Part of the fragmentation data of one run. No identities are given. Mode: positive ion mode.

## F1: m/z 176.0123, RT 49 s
| ProductMz | intensity |
| ----- | ----- |
| 156.957 | 1000 |
| 158.000 | 980 |
| 89.037 | 796 |
| 138.986 | 653 |
| 140.967 | 612 |
| 150.965 | 592 |
| 148.971 | 571 |
| 172.048 | 571 |
| 97.101 | 551 |
| 131.034 | 551 |

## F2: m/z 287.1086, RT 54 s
| ProductMz | intensity |
| ----- | ----- |
| 287.107 | 1000 |
| 275.058 | 114 |
| 274.065 | 104 |
| 185.030 | 99 |
| 188.999 | 96 |
| 243.106 | 91 |
| 161.093 | 81 |
| 240.072 | 79 |
| 281.915 | 79 |
| 167.068 | 77 |

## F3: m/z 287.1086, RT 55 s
| ProductMz | intensity |
| ----- | ----- |
| 287.111 | 1000 |
| 275.063 | 177 |
| 167.072 | 149 |
| 243.104 | 105 |
| 165.050 | 102 |
| 184.058 | 102 |
| 139.010 | 96 |
| 262.934 | 96 |
| 185.050 | 93 |
| 241.127 | 93 |

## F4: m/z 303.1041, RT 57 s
| ProductMz | intensity |
| ----- | ----- |
| 303.102 | 1000 |
| 259.097 | 186 |
| 210.089 | 127 |
| 288.085 | 116 |
| 202.043 | 103 |
| 256.067 | 75 |
| 156.067 | 67 |
| 301.087 | 67 |
| 147.085 | 65 |
| 235.027 | 57 |

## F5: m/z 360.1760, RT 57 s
| ProductMz | intensity |
| ----- | ----- |
| 151.038 | 1000 |
| 337.080 | 126 |
| 177.003 | 123 |
| 266.958 | 120 |
| 295.069 | 114 |
| 141.092 | 108 |
| 308.055 | 108 |
| 162.053 | 102 |
| 167.046 | 102 |
| 190.034 | 98 |

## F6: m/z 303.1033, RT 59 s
| ProductMz | intensity |
| ----- | ----- |
| 301.124 | 1000 |
| 303.105 | 945 |
| 259.097 | 211 |
| 282.024 | 53 |
| 235.050 | 48 |
| 239.047 | 48 |
| 141.053 | 45 |
| 122.038 | 44 |
| 113.070 | 39 |
| 224.033 | 36 |

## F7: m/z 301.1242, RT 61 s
| ProductMz | intensity |
| ----- | ----- |
| 301.124 | 1000 |
| 213.053 | 174 |
| 269.067 | 166 |
| 260.058 | 145 |
| 255.017 | 133 |
| 120.091 | 120 |
| 259.088 | 120 |
| 286.055 | 116 |
| 137.094 | 112 |
| 229.003 | 108 |

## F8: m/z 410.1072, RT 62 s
| ProductMz | intensity |
| ----- | ----- |
| 410.105 | 1000 |
| 381.073 | 229 |
| 209.030 | 143 |
| 309.058 | 126 |
| 295.068 | 123 |
| 222.070 | 116 |
| 403.055 | 116 |
| 85.028 | 113 |
| 107.049 | 113 |
| 207.068 | 109 |

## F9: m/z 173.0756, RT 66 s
| ProductMz | intensity |
| ----- | ----- |
| 127.070 | 1000 |
| 150.070 | 230 |
| 150.010 | 45 |
| 166.073 | 43 |
| 170.053 | 42 |
| 109.047 | 37 |
| 162.053 | 37 |
| 165.063 | 33 |
| 128.073 | 31 |
| 142.064 | 31 |

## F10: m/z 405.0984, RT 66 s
| ProductMz | intensity |
| ----- | ----- |
| 405.098 | 1000 |
| 403.118 | 249 |
| 127.040 | 234 |
| 361.115 | 234 |
| 380.110 | 120 |
| 271.046 | 117 |
| 227.061 | 111 |
| 151.043 | 108 |
| 143.080 | 102 |
| 171.023 | 102 |

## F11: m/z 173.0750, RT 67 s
| ProductMz | intensity |
| ----- | ----- |
| 127.069 | 1000 |
| 150.072 | 313 |
| 150.013 | 70 |
| 165.071 | 55 |
| 170.051 | 32 |
| 142.059 | 30 |
| 127.003 | 29 |
| 144.110 | 23 |
| 168.092 | 23 |
| 105.061 | 22 |

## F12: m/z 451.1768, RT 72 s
| ProductMz | intensity |
| ----- | ----- |
| 451.177 | 1000 |
| 449.170 | 241 |
| 105.034 | 119 |
| 287.116 | 95 |
| 203.096 | 91 |
| 449.129 | 91 |
| 119.048 | 86 |
| 83.049 | 84 |
| 393.140 | 80 |
| 160.075 | 73 |

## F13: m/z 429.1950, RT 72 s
| ProductMz | intensity |
| ----- | ----- |
| 177.053 | 1000 |
| 150.090 | 844 |
| 427.204 | 806 |
| 412.192 | 450 |
| 145.030 | 365 |
| 245.104 | 285 |
| 265.154 | 229 |
| 227.091 | 212 |
| 427.142 | 188 |
| 177.028 | 168 |

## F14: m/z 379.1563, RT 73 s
| ProductMz | intensity |
| ----- | ----- |
| 379.154 | 1000 |
| 233.149 | 223 |
| 129.054 | 202 |
| 377.130 | 137 |
| 147.039 | 129 |
| 325.063 | 108 |
| 201.117 | 104 |
| 215.134 | 104 |
| 275.161 | 102 |
| 219.009 | 100 |

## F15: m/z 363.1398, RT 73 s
| ProductMz | intensity |
| ----- | ----- |
| 361.109 | 1000 |
| 278.112 | 706 |
| 363.141 | 598 |
| 304.090 | 559 |
| 260.103 | 414 |
| 317.113 | 285 |
| 86.034 | 222 |
| 279.110 | 171 |
| 305.095 | 155 |
| 151.037 | 113 |

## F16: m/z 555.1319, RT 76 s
| ProductMz | intensity |
| ----- | ----- |
| 188.069 | 1000 |
| 205.096 | 891 |
| 555.130 | 603 |
| 146.059 | 197 |
| 189.075 | 89 |
| 206.100 | 85 |
| 118.064 | 62 |
| 393.072 | 49 |
| 144.080 | 41 |
| 159.088 | 40 |

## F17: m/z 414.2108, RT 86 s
| ProductMz | intensity |
| ----- | ----- |
| 414.211 | 1000 |
| 174.074 | 843 |
| 136.060 | 366 |
| 152.106 | 283 |
| 412.148 | 263 |
| 127.040 | 200 |
| 130.088 | 169 |
| 105.035 | 157 |
| 412.092 | 149 |
| 188.989 | 131 |

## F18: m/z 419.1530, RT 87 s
| ProductMz | intensity |
| ----- | ----- |
| 419.151 | 1000 |
| 227.090 | 119 |
| 177.057 | 66 |
| 417.134 | 62 |
| 107.047 | 60 |
| 155.033 | 54 |
| 97.027 | 51 |
| 249.063 | 51 |
| 231.045 | 45 |
| 357.147 | 42 |

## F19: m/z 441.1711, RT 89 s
| ProductMz | intensity |
| ----- | ----- |
| 441.172 | 1000 |
| 105.031 | 96 |
| 164.069 | 86 |
| 156.070 | 82 |
| 389.031 | 80 |
| 183.943 | 79 |
| 203.054 | 78 |
| 177.057 | 75 |
| 364.098 | 73 |
| 127.033 | 69 |

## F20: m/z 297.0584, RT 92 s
| ProductMz | intensity |
| ----- | ----- |
| 105.032 | 1000 |
| 177.060 | 244 |
| 279.215 | 128 |
| 135.078 | 97 |
| 191.048 | 87 |
| 161.011 | 83 |
| 151.074 | 70 |
| 173.083 | 69 |
| 217.049 | 67 |
| 239.134 | 63 |

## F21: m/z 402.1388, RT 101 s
| ProductMz | intensity |
| ----- | ----- |
| 177.054 | 1000 |
| 136.039 | 951 |
| 298.089 | 458 |
| 154.048 | 391 |
| 280.080 | 208 |
| 145.027 | 128 |
| 178.053 | 120 |
| 137.042 | 100 |
| 222.110 | 91 |
| 299.097 | 76 |

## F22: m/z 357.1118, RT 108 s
| ProductMz | intensity |
| ----- | ----- |
| 357.115 | 1000 |
| 197.119 | 669 |
| 175.017 | 436 |
| 265.051 | 297 |
| 179.105 | 225 |
| 289.051 | 223 |
| 201.037 | 220 |
| 161.062 | 147 |
| 198.119 | 117 |
| 203.032 | 83 |

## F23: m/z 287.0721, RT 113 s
| ProductMz | intensity |
| ----- | ----- |
| 287.072 | 1000 |
| 207.066 | 102 |
| 260.060 | 86 |
| 241.106 | 84 |
| 265.071 | 83 |
| 219.018 | 67 |
| 258.150 | 65 |
| 175.036 | 60 |
| 179.067 | 60 |
| 186.021 | 60 |

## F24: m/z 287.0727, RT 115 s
| ProductMz | intensity |
| ----- | ----- |
| 287.072 | 1000 |
| 175.040 | 161 |
| 267.181 | 141 |
| 285.129 | 135 |
| 244.102 | 111 |
| 83.083 | 106 |
| 81.033 | 100 |
| 109.102 | 97 |
| 240.274 | 97 |
| 274.058 | 97 |

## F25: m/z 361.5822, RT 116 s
| ProductMz | intensity |
| ----- | ----- |
| 349.057 | 1000 |
| 197.115 | 786 |
| 255.048 | 314 |
| 107.083 | 238 |
| 359.161 | 233 |
| 204.066 | 200 |
| 314.082 | 200 |
| 326.240 | 186 |
| 222.025 | 167 |
| 349.005 | 167 |

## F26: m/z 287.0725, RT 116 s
| ProductMz | intensity |
| ----- | ----- |
| 287.071 | 1000 |
| 226.033 | 276 |
| 127.041 | 156 |
| 250.084 | 153 |
| 177.009 | 140 |
| 266.068 | 117 |
| 85.024 | 104 |
| 201.081 | 104 |
| 135.113 | 97 |
| 191.018 | 97 |

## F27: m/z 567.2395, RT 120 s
| ProductMz | intensity |
| ----- | ----- |
| 567.244 | 1000 |
| 481.205 | 961 |
| 259.118 | 269 |
| 421.172 | 253 |
| 482.204 | 228 |
| 302.123 | 164 |
| 439.180 | 148 |
| 227.166 | 138 |
| 145.051 | 128 |
| 565.257 | 120 |

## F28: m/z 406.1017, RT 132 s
| ProductMz | intensity |
| ----- | ----- |
| 406.103 | 1000 |
| 395.068 | 323 |
| 377.051 | 243 |
| 85.028 | 176 |
| 129.057 | 173 |
| 333.072 | 169 |
| 177.057 | 161 |
| 225.143 | 133 |
| 145.048 | 122 |
| 396.075 | 112 |

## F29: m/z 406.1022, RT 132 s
| ProductMz | intensity |
| ----- | ----- |
| 406.103 | 1000 |
| 85.027 | 282 |
| 377.051 | 262 |
| 395.069 | 260 |
| 129.053 | 165 |
| 261.054 | 150 |
| 303.082 | 145 |
| 333.074 | 141 |
| 153.017 | 128 |
| 105.017 | 126 |

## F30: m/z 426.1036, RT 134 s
| ProductMz | intensity |
| ----- | ----- |
| 178.048 | 1000 |
| 406.106 | 354 |
| 426.100 | 308 |
| 405.108 | 267 |
| 424.094 | 242 |
| 251.045 | 181 |
| 332.065 | 142 |
| 175.021 | 125 |
| 138.053 | 117 |
| 424.167 | 112 |

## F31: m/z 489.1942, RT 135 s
| ProductMz | intensity |
| ----- | ----- |
| 241.145 | 1000 |
| 105.016 | 797 |
| 127.039 | 767 |
| 207.138 | 693 |
| 487.205 | 673 |
| 223.128 | 579 |
| 249.059 | 564 |
| 109.030 | 549 |
| 207.066 | 505 |
| 231.050 | 490 |

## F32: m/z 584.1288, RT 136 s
| ProductMz | intensity |
| ----- | ----- |
| 584.130 | 1000 |
| 313.068 | 456 |
| 387.039 | 453 |
| 455.094 | 342 |
| 405.049 | 322 |
| 369.030 | 247 |
| 489.070 | 205 |
| 437.083 | 201 |
| 283.061 | 176 |
| 518.105 | 143 |

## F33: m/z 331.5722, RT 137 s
| ProductMz | intensity |
| ----- | ----- |
| 149.058 | 1000 |
| 320.064 | 495 |
| 253.022 | 414 |
| 314.216 | 293 |
| 313.069 | 273 |
| 295.060 | 263 |
| 319.054 | 252 |
| 307.088 | 237 |
| 151.076 | 192 |
| 302.033 | 192 |

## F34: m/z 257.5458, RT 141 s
| ProductMz | intensity |
| ----- | ----- |
| 254.046 | 1000 |
| 229.048 | 753 |
| 217.053 | 692 |
| 227.070 | 644 |
| 137.093 | 425 |
| 153.085 | 308 |
| 232.084 | 274 |
| 198.915 | 260 |
| 182.030 | 253 |
| 152.043 | 240 |

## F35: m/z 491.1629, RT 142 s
| ProductMz | intensity |
| ----- | ----- |
| 491.167 | 1000 |
| 429.162 | 277 |
| 225.146 | 177 |
| 177.053 | 130 |
| 489.272 | 125 |
| 209.156 | 116 |
| 227.166 | 107 |
| 457.207 | 96 |
| 127.039 | 94 |
| 145.045 | 78 |

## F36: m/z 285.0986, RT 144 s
| ProductMz | intensity |
| ----- | ----- |
| 242.077 | 1000 |
| 208.063 | 664 |
| 175.114 | 500 |
| 159.035 | 413 |
| 98.976 | 394 |
| 215.057 | 394 |
| 225.084 | 375 |
| 198.051 | 365 |
| 146.109 | 356 |
| 109.032 | 327 |

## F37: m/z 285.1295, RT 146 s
| ProductMz | intensity |
| ----- | ----- |
| 285.131 | 1000 |
| 273.092 | 135 |
| 266.090 | 106 |
| 244.937 | 91 |
| 98.058 | 71 |
| 171.000 | 71 |
| 164.076 | 68 |
| 222.042 | 68 |
| 242.070 | 66 |
| 159.069 | 62 |

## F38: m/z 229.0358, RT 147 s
| ProductMz | intensity |
| ----- | ----- |
| 175.036 | 1000 |
| 127.037 | 732 |
| 213.053 | 591 |
| 227.024 | 556 |
| 97.027 | 486 |
| 220.035 | 429 |
| 214.062 | 423 |
| 159.045 | 331 |
| 105.016 | 317 |
| 131.049 | 282 |

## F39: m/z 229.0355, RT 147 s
| ProductMz | intensity |
| ----- | ----- |
| 175.037 | 1000 |
| 105.020 | 736 |
| 213.055 | 597 |
| 187.036 | 582 |
| 211.075 | 496 |
| 123.114 | 450 |
| 81.029 | 419 |
| 201.092 | 364 |
| 159.041 | 349 |
| 201.058 | 341 |

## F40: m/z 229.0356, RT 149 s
| ProductMz | intensity |
| ----- | ----- |
| 175.037 | 1000 |
| 214.058 | 688 |
| 187.038 | 555 |
| 213.053 | 477 |
| 155.083 | 328 |
| 127.042 | 297 |
| 131.001 | 273 |
| 199.035 | 266 |
| 220.035 | 266 |
| 177.008 | 250 |

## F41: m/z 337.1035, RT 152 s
| ProductMz | intensity |
| ----- | ----- |
| 337.101 | 1000 |
| 178.060 | 218 |
| 163.038 | 172 |
| 268.051 | 172 |
| 189.001 | 145 |
| 335.239 | 137 |
| 146.089 | 126 |
| 151.104 | 126 |
| 184.063 | 126 |
| 198.109 | 126 |

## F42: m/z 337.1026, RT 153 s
| ProductMz | intensity |
| ----- | ----- |
| 337.101 | 1000 |
| 145.085 | 265 |
| 328.081 | 86 |
| 143.102 | 82 |
| 177.054 | 80 |
| 294.087 | 66 |
| 216.112 | 64 |
| 335.115 | 64 |
| 133.048 | 62 |
| 161.098 | 62 |

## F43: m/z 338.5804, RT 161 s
| ProductMz | intensity |
| ----- | ----- |
| 271.056 | 1000 |
| 318.068 | 573 |
| 309.052 | 273 |
| 272.068 | 247 |
| 213.010 | 216 |
| 79.053 | 211 |
| 318.103 | 207 |
| 320.139 | 198 |
| 177.094 | 176 |
| 290.097 | 167 |

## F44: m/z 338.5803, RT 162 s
| ProductMz | intensity |
| ----- | ----- |
| 271.060 | 1000 |
| 318.068 | 435 |
| 328.094 | 353 |
| 337.065 | 343 |
| 177.056 | 271 |
| 147.043 | 256 |
| 309.055 | 222 |
| 327.074 | 213 |
| 178.053 | 208 |
| 237.033 | 188 |

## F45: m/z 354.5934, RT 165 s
| ProductMz | intensity |
| ----- | ----- |
| 334.079 | 1000 |
| 303.084 | 960 |
| 325.071 | 938 |
| 343.079 | 721 |
| 177.055 | 526 |
| 219.014 | 491 |
| 153.016 | 469 |
| 237.028 | 288 |
| 137.059 | 279 |
| 261.063 | 252 |

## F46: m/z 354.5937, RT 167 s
| ProductMz | intensity |
| ----- | ----- |
| 343.084 | 1000 |
| 334.082 | 365 |
| 325.073 | 297 |
| 303.085 | 257 |
| 153.016 | 200 |
| 185.012 | 156 |
| 301.070 | 120 |
| 344.090 | 120 |
| 177.054 | 105 |
| 85.028 | 93 |

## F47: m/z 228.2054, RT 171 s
| ProductMz | intensity |
| ----- | ----- |
| 183.150 | 1000 |
| 228.206 | 965 |
| 213.054 | 832 |
| 156.140 | 487 |
| 184.149 | 469 |
| 175.042 | 442 |
| 144.059 | 363 |
| 173.063 | 354 |
| 185.129 | 336 |
| 220.064 | 292 |

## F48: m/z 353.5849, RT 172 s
| ProductMz | intensity |
| ----- | ----- |
| 301.071 | 1000 |
| 145.041 | 330 |
| 337.103 | 266 |
| 333.085 | 217 |
| 286.049 | 197 |
| 314.099 | 182 |
| 234.984 | 177 |
| 189.010 | 172 |
| 123.122 | 167 |
| 159.080 | 167 |

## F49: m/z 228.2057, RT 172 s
| ProductMz | intensity |
| ----- | ----- |
| 183.147 | 1000 |
| 228.209 | 455 |
| 156.133 | 308 |
| 141.018 | 241 |
| 175.038 | 237 |
| 201.056 | 179 |
| 211.133 | 165 |
| 152.066 | 125 |
| 177.011 | 125 |
| 184.123 | 125 |

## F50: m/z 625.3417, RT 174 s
| ProductMz | intensity |
| ----- | ----- |
| 317.064 | 1000 |
| 318.069 | 156 |
| 341.267 | 143 |
| 305.245 | 114 |
| 359.281 | 96 |
| 321.242 | 95 |
| 323.257 | 94 |
| 145.048 | 83 |
| 127.037 | 67 |
| 307.260 | 58 |

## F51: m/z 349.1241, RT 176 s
| ProductMz | intensity |
| ----- | ----- |
| 349.124 | 1000 |
| 245.113 | 200 |
| 347.072 | 179 |
| 127.001 | 71 |
| 182.078 | 57 |
| 203.013 | 49 |
| 167.066 | 48 |
| 136.075 | 47 |
| 327.057 | 45 |
| 296.098 | 44 |

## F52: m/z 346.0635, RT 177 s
| ProductMz | intensity |
| ----- | ----- |
| 346.067 | 1000 |
| 324.072 | 841 |
| 223.131 | 497 |
| 126.995 | 323 |
| 333.072 | 323 |
| 149.056 | 301 |
| 284.117 | 268 |
| 98.973 | 262 |
| 136.074 | 251 |
| 241.041 | 240 |

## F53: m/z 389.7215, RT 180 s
| ProductMz | intensity |
| ----- | ----- |
| 389.725 | 1000 |
| 375.716 | 213 |
| 340.706 | 150 |
| 340.201 | 146 |
| 354.198 | 128 |
| 348.120 | 120 |
| 387.068 | 93 |
| 165.093 | 91 |
| 182.061 | 89 |
| 347.075 | 89 |

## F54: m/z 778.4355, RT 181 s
| ProductMz | intensity |
| ----- | ----- |
| 778.438 | 1000 |
| 207.060 | 39 |
| 750.438 | 34 |
| 480.238 | 29 |
| 334.192 | 27 |
| 306.194 | 26 |
| 761.407 | 26 |
| 212.136 | 25 |
| 167.113 | 23 |
| 775.349 | 22 |

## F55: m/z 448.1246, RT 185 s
| ProductMz | intensity |
| ----- | ----- |
| 200.069 | 1000 |
| 157.064 | 627 |
| 93.071 | 168 |
| 385.103 | 162 |
| 128.061 | 138 |
| 286.071 | 138 |
| 145.066 | 135 |
| 201.059 | 135 |
| 326.104 | 123 |
| 153.138 | 117 |

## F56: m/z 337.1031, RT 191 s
| ProductMz | intensity |
| ----- | ----- |
| 337.104 | 1000 |
| 178.050 | 165 |
| 328.142 | 124 |
| 284.138 | 104 |
| 274.119 | 95 |
| 312.921 | 92 |
| 255.077 | 83 |
| 258.899 | 80 |
| 283.116 | 80 |
| 303.085 | 80 |

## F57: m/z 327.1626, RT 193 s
| ProductMz | intensity |
| ----- | ----- |
| 327.164 | 1000 |
| 209.040 | 138 |
| 285.106 | 138 |
| 159.003 | 125 |
| 105.032 | 122 |
| 164.046 | 119 |
| 271.093 | 119 |
| 278.047 | 116 |
| 297.108 | 116 |
| 211.078 | 113 |

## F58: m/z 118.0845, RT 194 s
| ProductMz | intensity |
| ----- | ----- |
| 118.085 | 1000 |
| 90.045 | 127 |
| 94.015 | 114 |
| 103.017 | 104 |
| 77.004 | 90 |
| 96.995 | 53 |

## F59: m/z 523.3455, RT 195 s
| ProductMz | intensity |
| ----- | ----- |
| 307.264 | 1000 |
| 327.288 | 651 |
| 289.254 | 531 |
| 325.275 | 358 |
| 507.506 | 349 |
| 309.280 | 329 |
| 291.269 | 327 |
| 308.265 | 327 |
| 147.114 | 279 |
| 165.126 | 269 |

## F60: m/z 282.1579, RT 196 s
| ProductMz | intensity |
| ----- | ----- |
| 282.157 | 1000 |
| 201.120 | 130 |
| 258.147 | 130 |
| 227.127 | 118 |
| 219.018 | 101 |
| 177.120 | 96 |
| 187.049 | 91 |
| 159.070 | 86 |
| 201.045 | 86 |
| 234.083 | 86 |

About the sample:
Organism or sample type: Citrus sinensis
Instrument: maXis 4G
Preparation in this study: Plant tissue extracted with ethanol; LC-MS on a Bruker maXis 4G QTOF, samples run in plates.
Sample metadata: strain: Temple; genotype: rootstock: Cleopatra Mandarin; material: Leaf; hlb disease rating: 4
Data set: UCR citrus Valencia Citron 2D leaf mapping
